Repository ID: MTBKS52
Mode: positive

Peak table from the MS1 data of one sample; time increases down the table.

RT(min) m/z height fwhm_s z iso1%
16.94 103.962 2.0e1 8 - -
16.94 129.991 1.7e1 4 - -
16.94 629.576 1.6e1 7 - -
16.95 580.584 5.6e1 14 - -
16.95 607.597 3.5e1 7 - -
16.95 313.241 3.2e1 5 - -
16.95 443.341 2.6e1 5 - -
16.95 534.506 2.3e1 6 - -
16.95 647.637 2.3e1 4 - -
16.95 494.475 2.2e1 7 1 50
16.95 764.546 1.7e1 6 - -
16.95 568.586 4.2e1 10 - -
16.95 588.557 3.3e1 9 - -
16.95 633.611 3.1e1 5 - -
16.95 658.639 3.1e1 8 - -
16.95 217.112 2.6e1 7 - -
16.95 656.621 2.4e1 4 - -
16.95 598.636 2.0e1 9 - -
16.95 679.702 1.7e1 7 - -
16.95 570.598 1.7e1 5 - -
16.95 927.238 1.4e1 4 - -
16.96 690.698 3.2e1 8 - -
16.96 581.595 3.1e1 6 - -
16.96 649.657 2.3e1 4 - -
16.96 489.358 2.1e1 4 - -
16.96 645.607 1.8e1 6 - -
16.96 974.567 1.6e1 5 - -
16.97 620.619 5.5e1 3 - -
16.97 973.548 3.5e1 3 - -
16.97 549.527 2.4e1 3 - -
16.97 399.315 2.3e1 5 - -
16.97 537.525 2.2e1 4 - -
16.97 716.719 1.6e1 4 - -
16.98 1066.590 3.4e1 3 - -
16.98 535.507 2.6e1 9 - -
16.98 525.516 2.1e1 3 - -
16.98 659.627 1.6e1 5 - -
16.98 1128.493 1.2e1 3 - -
16.99 648.659 3.4e1 4 - -
16.99 438.388 1.3e1 3 - -
17.00 251.189 2.8e1 4 - -
17.00 677.519 2.2e1 3 - -
17.00 962.212 2.2e1 3 - -
17.00 571.499 1.8e1 3 - -
17.01 909.497 2.2e1 4 - -
17.01 505.445 1.5e1 3 - -
17.01 776.562 1.5e1 5 - -
17.01 338.032 5.6e1 4 - -
17.01 374.312 4.2e1 4 - -
17.01 1898.209 3.9e1 6 - -
17.01 268.274 3.4e1 3 - -
17.01 193.164 3.3e1 4 - -
17.01 284.191 3.2e1 4 - -
17.01 240.240 3.1e1 3 - -
17.01 175.151 2.8e1 5 - -
17.01 686.460 2.8e1 4 - -
17.01 625.652 2.0e1 5 - -
17.01 1026.670 1.6e1 6 - -
17.01 647.647 1.6e1 3 - -
17.02 339.512 5.4e1 4 - -
17.02 226.189 4.0e1 4 - -
17.02 1892.231 3.1e1 4 - -
17.02 341.362 2.8e1 3 - -
17.02 1038.682 1.6e1 3 - -
17.03 1127.511 2.3e1 7 - -
17.03 573.514 2.1e1 4 - -
17.04 538.531 4.4e1 3 - -
17.04 1066.592 3.7e1 7 - -
17.04 982.654 2.9e1 6 - -
17.04 950.533 2.9e1 10 - -
17.04 855.467 2.4e1 9 - -
17.04 497.486 1.4e1 4 - -
17.05 526.542 4.5e1 2 - -
17.05 1024.674 4.3e1 9 1 64
17.05 910.516 3.5e1 9 - -
17.05 540.555 3.4e1 3 - -
17.05 335.269 2.5e1 6 - -
17.05 491.431 2.2e1 5 - -
17.05 996.565 1.9e1 4 - -
17.05 1044.545 1.6e1 9 - -
17.05 626.674 1.6e1 3 - -
17.06 568.585 5.0e1 4 - -
17.06 869.460 3.4e1 5 - -
17.06 927.508 2.8e1 9 - -
17.06 555.580 2.7e1 4 - -
17.06 605.596 2.7e1 4 - -
17.06 887.475 2.4e1 3 - -
17.06 650.660 4.9e1 11 - -
17.06 538.540 4.5e1 5 - -
17.06 995.535 3.1e1 7 - -
17.06 217.107 2.1e1 3 - -
17.06 1067.605 2.0e1 5 - -
17.06 746.607 1.7e1 3 - -
17.06 528.547 1.7e1 3 - -
17.07 638.642 5.2e1 4 1 47
17.07 642.585 3.3e1 4 - -
17.07 827.419 3.3e1 8 1 36
17.07 645.628 2.7e1 5 - -
17.07 1127.495 2.6e1 5 - -
17.07 668.628 2.6e1 5 - -
17.07 521.499 1.8e1 5 - -
17.07 261.133 1.8e1 4 - -
17.08 895.496 4.8e1 5 - -
17.08 624.644 4.5e1 11 - -
17.08 848.511 4.4e1 8 1 51
17.08 589.549 3.4e1 11 - -
17.08 670.624 3.3e1 5 - -
17.08 313.241 3.0e1 8 - -
17.08 909.493 2.8e1 4 - -
17.08 520.482 2.4e1 4 - -
17.08 967.524 2.3e1 5 - -
17.08 942.598 2.0e1 6 - -
17.08 105.955 1.3e1 5 - -
17.09 630.600 5.3e1 6 1 48
17.09 540.546 5.1e1 5 - -
17.09 510.508 3.6e1 8 1 52
17.09 688.683 3.0e1 7 - -
17.09 572.511 2.9e1 4 - -
17.09 702.700 2.5e1 4 - -
17.09 575.535 2.4e1 9 - -
17.09 1067.592 2.2e1 5 - -
17.09 892.510 1.8e1 4 - -
17.09 584.504 1.7e1 5 - -
17.10 441.314 4.3e1 4 - -
17.10 690.694 3.9e1 7 - -
17.10 1066.570 2.9e1 5 - -
17.10 867.432 2.9e1 7 - -
17.10 273.169 2.4e1 6 - -
17.10 573.522 2.3e1 5 - -
17.10 509.494 1.9e1 7 - -
17.10 136.025 1.2e1 7 - -
17.11 604.593 5.5e1 6 - -
17.11 602.570 4.4e1 12 - -
17.11 560.521 3.8e1 15 - -
17.11 563.536 3.8e1 15 - -
17.11 567.574 3.5e1 5 - -
17.11 537.518 2.9e1 7 - -
17.11 512.530 2.8e1 11 - -
17.11 611.650 2.7e1 4 - -
17.11 704.716 2.5e1 4 - -
17.11 702.549 1.8e1 6 - -
17.11 102.094 1.7e1 7 - -
17.11 149.028 1.6e1 3 - -
17.12 658.628 4.3e1 12 - -
17.12 605.585 3.6e1 9 - -
17.12 587.530 3.5e1 7 - -
17.12 522.499 3.3e1 9 - -
17.12 625.642 3.1e1 4 - -
17.12 647.637 2.8e1 3 - -
17.12 487.379 2.8e1 5 - -
17.12 505.447 1.8e1 6 - -
17.12 322.300 1.1e1 5 - -
17.12 576.557 5.4e1 19 - -
17.12 588.549 5.0e1 6 - -
17.12 554.569 4.9e1 4 - -
17.12 536.520 4.1e1 9 - -
17.12 661.647 3.5e1 3 - -
17.12 623.630 3.4e1 5 - -
17.12 111.022 2.1e1 6 - -
17.12 907.478 1.6e1 3 - -
17.12 685.645 1.6e1 3 - -
17.12 158.968 1.4e1 6 - -
17.13 632.615 5.1e1 27 - -
17.13 562.538 4.9e1 21 - -
17.13 662.664 4.8e1 16 - -
17.13 619.595 3.8e1 4 - -
17.13 621.615 3.6e1 3 - -
17.13 915.476 3.4e1 3 - -
17.13 526.543 2.9e1 5 1 53
17.13 547.498 2.7e1 11 - -
17.13 679.691 2.2e1 7 - -
17.13 488.367 1.3e1 5 - -
17.14 660.637 4.8e1 3 - -
17.14 554.560 4.4e1 5 - -
17.14 609.621 4.1e1 14 - -
17.14 548.522 3.9e1 44 - -
17.14 553.551 3.0e1 8 - -
17.14 704.706 2.9e1 9 - -
17.14 103.958 2.8e1 8 - -
17.14 668.640 2.4e1 4 - -
17.14 583.497 1.4e1 6 - -
17.15 686.652 4.1e1 7 - -
17.15 607.608 4.1e1 7 - -
17.15 445.330 3.2e1 2 - -
17.15 557.474 3.1e1 10 - -
17.15 508.489 2.8e1 6 - -
17.15 559.505 2.5e1 9 - -
17.15 543.463 2.0e1 4 - -
17.15 732.737 1.9e1 7 - -
17.16 664.680 4.9e1 9 - -
17.16 638.660 4.9e1 4 - -
17.16 616.590 4.8e1 5 1 49
17.16 528.559 1.8e1 6 - -
17.16 424.367 1.6e1 6 - -
17.16 170.100 1.5e1 6 - -
17.17 626.600 3.3e1 3 - -
17.17 539.540 3.3e1 7 - -
17.17 637.658 3.0e1 4 - -
17.17 968.636 2.6e1 4 - -
17.17 555.572 2.0e1 7 - -
17.17 787.381 1.7e1 5 - -
17.17 600.552 4.1e1 12 - -
17.17 533.483 2.8e1 4 - -
17.17 611.639 2.6e1 2 - -
17.17 887.476 2.1e1 3 - -
17.17 775.569 2.1e1 7 - -
17.17 1356.964 1.6e1 3 - -
17.18 736.550 5.1e1 5 1 56
17.18 540.558 4.4e1 7 - -
17.18 721.516 3.4e1 4 - -
17.18 688.678 3.4e1 6 - -
17.18 510.511 3.1e1 3 - -
17.18 489.357 2.9e1 5 - -
17.18 653.667 2.6e1 4 - -
17.18 585.524 2.4e1 4 - -
17.18 545.494 2.2e1 6 - -
17.19 783.519 4.7e1 3 - -
17.19 568.581 4.6e1 5 - -
17.19 536.512 4.5e1 3 - -
17.19 660.651 4.0e1 5 - -
17.19 553.562 3.6e1 19 - -
17.19 419.322 3.4e1 10 - -
17.19 1347.917 3.1e1 3 - -
17.19 217.114 3.0e1 9 - -
17.19 692.704 2.9e1 6 - -
17.19 701.659 2.4e1 4 - -
17.19 466.432 1.9e1 5 - -
17.19 895.504 1.9e1 7 - -
17.19 700.694 1.8e1 5 - -
17.19 102.097 1.5e1 6 - -
17.19 468.384 1.4e1 4 - -
17.20 538.542 5.1e1 14 - -
17.20 441.308 4.2e1 12 - -
17.20 844.644 3.4e1 6 - -
17.20 672.648 3.3e1 3 - -
17.20 827.401 2.9e1 3 - -
17.20 649.661 2.5e1 6 - -
17.20 541.552 2.4e1 5 - -
17.20 408.361 1.7e1 6 - -
17.21 630.598 4.6e1 5 - -
17.21 588.555 4.4e1 5 - -
17.21 401.296 4.4e1 16 - -
17.21 538.531 4.3e1 4 - -
17.21 429.328 3.0e1 3 - -
17.21 767.558 1.9e1 4 - -
17.21 787.410 1.4e1 4 - -
17.22 534.506 3.7e1 26 - -
17.22 975.568 2.8e1 6 - -
17.22 546.502 2.7e1 4 - -
17.23 610.623 5.3e1 7 - -
17.23 443.338 4.7e1 12 - -
17.23 560.517 3.1e1 4 - -
17.23 658.644 3.0e1 5 - -
17.23 535.503 2.3e1 3 - -
17.23 520.500 2.2e1 6 - -
17.23 957.592 2.0e1 4 - -
17.23 498.507 2.0e1 7 - -
17.23 357.267 4.5e1 9 - -
17.23 644.612 4.3e1 8 - -
17.23 621.627 3.6e1 6 - -
17.23 531.394 3.1e1 5 - -
17.23 496.486 2.9e1 5 - -
17.23 385.297 2.9e1 6 - -
17.23 657.622 2.4e1 7 - -
17.23 371.277 2.2e1 8 - -
17.23 712.684 1.6e1 4 - -
17.23 640.686 1.4e1 4 - -
17.24 684.213 4.4e1 8 - -
17.24 577.550 3.8e1 8 - -
17.24 508.496 2.8e1 7 - -
17.24 103.961 2.8e1 11 - -
17.24 561.516 2.7e1 5 - -
17.24 273.169 2.5e1 4 - -
17.24 494.466 2.0e1 13 - -
17.24 484.384 1.7e1 4 - -
17.24 687.205 1.5e1 4 - -
17.25 660.644 5.1e1 4 - -
17.25 540.563 4.0e1 5 - -
17.25 146.986 3.8e1 45 - -
17.25 588.544 3.8e1 5 - -
17.25 607.598 3.4e1 6 - -
17.25 506.472 2.6e1 8 - -
17.25 557.474 2.5e1 4 - -
17.25 720.758 1.7e1 7 - -
17.25 442.332 1.2e1 3 - -
17.26 623.636 3.6e1 27 - -
17.26 521.490 2.2e1 4 - -
17.26 511.504 2.2e1 8 - -
17.26 492.455 2.0e1 7 - -
17.26 599.543 2.0e1 5 - -
17.26 569.480 1.9e1 6 - -
17.26 513.423 1.4e1 3 - -
17.27 524.522 5.1e1 26 - -
17.27 698.232 4.2e1 3 - -
17.27 613.539 3.9e1 2 - -
17.27 603.567 3.3e1 6 - -
17.27 685.219 3.1e1 7 - -
17.27 628.597 3.0e1 7 - -
17.27 217.110 2.8e1 3 - -
17.27 686.214 2.6e1 7 - -
17.27 415.302 1.7e1 4 - -
17.27 518.471 1.7e1 5 - -
17.27 720.729 1.6e1 6 - -
17.27 250.185 1.3e1 5 - -
17.28 674.671 4.3e1 13 - -
17.28 792.567 3.5e1 2 - -
17.28 573.508 3.2e1 6 - -
17.28 585.515 2.8e1 8 - -
17.28 385.304 2.7e1 6 - -
17.28 629.579 2.4e1 8 - -
17.28 554.570 5.1e1 7 - -
17.28 595.612 4.2e1 19 - -
17.28 579.569 3.6e1 8 - -
17.28 586.530 3.3e1 13 - -
17.28 313.242 3.0e1 12 - -
17.28 539.540 2.9e1 9 - -
17.28 670.634 2.7e1 4 - -
17.28 694.727 2.2e1 14 - -
17.28 559.497 2.0e1 5 - -
17.28 158.967 1.9e1 3 - -
17.28 507.468 1.8e1 5 - -
17.28 928.576 1.4e1 5 - -
17.29 638.657 5.5e1 7 - -
17.29 401.290 4.3e1 7 - -
17.29 595.602 3.5e1 9 - -
17.29 600.549 3.3e1 7 - -
17.29 429.325 3.2e1 8 - -
17.29 102.092 2.0e1 8 - -
17.29 341.276 2.0e1 6 - -
17.29 671.613 1.8e1 5 - -
17.29 528.409 1.8e1 7 - -
17.29 480.450 1.4e1 4 - -
17.30 182.196 5.4e1 69 - -
17.30 609.614 4.3e1 5 - -
17.30 535.499 3.2e1 13 - -
17.30 146.984 3.2e1 5 - -
17.30 626.565 2.7e1 7 - -
17.30 584.512 2.6e1 6 - -
17.30 265.971 2.3e1 11 - -
17.30 570.603 2.0e1 5 - -
17.30 612.647 2.0e1 5 - -
17.30 484.404 1.6e1 4 - -
17.31 602.569 4.5e1 7 - -
17.31 709.517 4.1e1 5 - -
17.31 674.662 4.0e1 3 - -
17.31 548.527 3.9e1 2 - -
17.31 510.493 3.1e1 4 - -
17.31 961.598 2.8e1 4 - -
17.31 525.532 2.4e1 4 - -
17.31 497.491 1.9e1 6 - -
17.31 703.600 1.8e1 5 - -
17.31 452.410 1.5e1 5 - -
17.32 691.522 3.2e1 5 - -
17.32 572.506 3.1e1 3 - -
17.32 651.644 2.9e1 3 - -
17.32 637.666 2.8e1 6 - -
17.32 489.349 2.7e1 5 - -
17.32 111.022 1.3e1 9 - -
17.33 582.593 5.5e1 4 - -
17.33 102.130 3.7e1 70 - -
17.33 523.494 2.6e1 5 - -
17.33 575.530 2.6e1 5 - -
17.33 615.581 2.5e1 7 - -
17.33 705.733 2.3e1 7 - -
17.33 584.626 1.9e1 7 - -
17.33 533.372 1.7e1 4 - -
17.33 569.600 1.6e1 4 - -
17.34 593.589 3.8e1 9 - -
17.34 577.560 3.6e1 3 - -
17.34 406.343 3.0e1 5 - -
17.34 716.708 2.6e1 10 - -
17.34 103.957 2.4e1 6 - -
17.34 129.991 2.0e1 6 - -
17.34 327.259 2.0e1 8 - -
17.34 675.672 1.8e1 4 - -
17.34 514.546 1.6e1 3 - -
17.34 652.671 4.3e1 5 - -
17.34 487.369 3.7e1 5 - -
17.34 649.647 3.4e1 4 - -
17.34 541.547 2.0e1 5 - -
17.34 136.026 1.8e1 3 - -
17.35 650.671 4.7e1 5 - -
17.35 609.628 4.4e1 5 - -
17.35 633.614 4.1e1 23 - -
17.35 581.589 4.1e1 39 - -
17.35 273.174 2.4e1 6 - -
17.35 827.421 1.6e1 4 - -
17.36 644.619 4.3e1 15 - -
17.36 570.612 2.5e1 3 - -
17.36 702.707 2.4e1 8 1 59
17.36 671.632 2.2e1 3 - -
17.36 355.290 2.0e1 6 - -
17.37 663.479 5.4e1 5 - -
17.37 678.683 4.2e1 11 - -
17.37 688.677 3.5e1 4 - -
17.37 560.510 3.5e1 6 - -
17.37 512.523 3.4e1 10 - -
17.37 521.482 2.2e1 2 - -
17.37 494.477 1.9e1 4 - -
17.37 611.522 1.6e1 3 - -
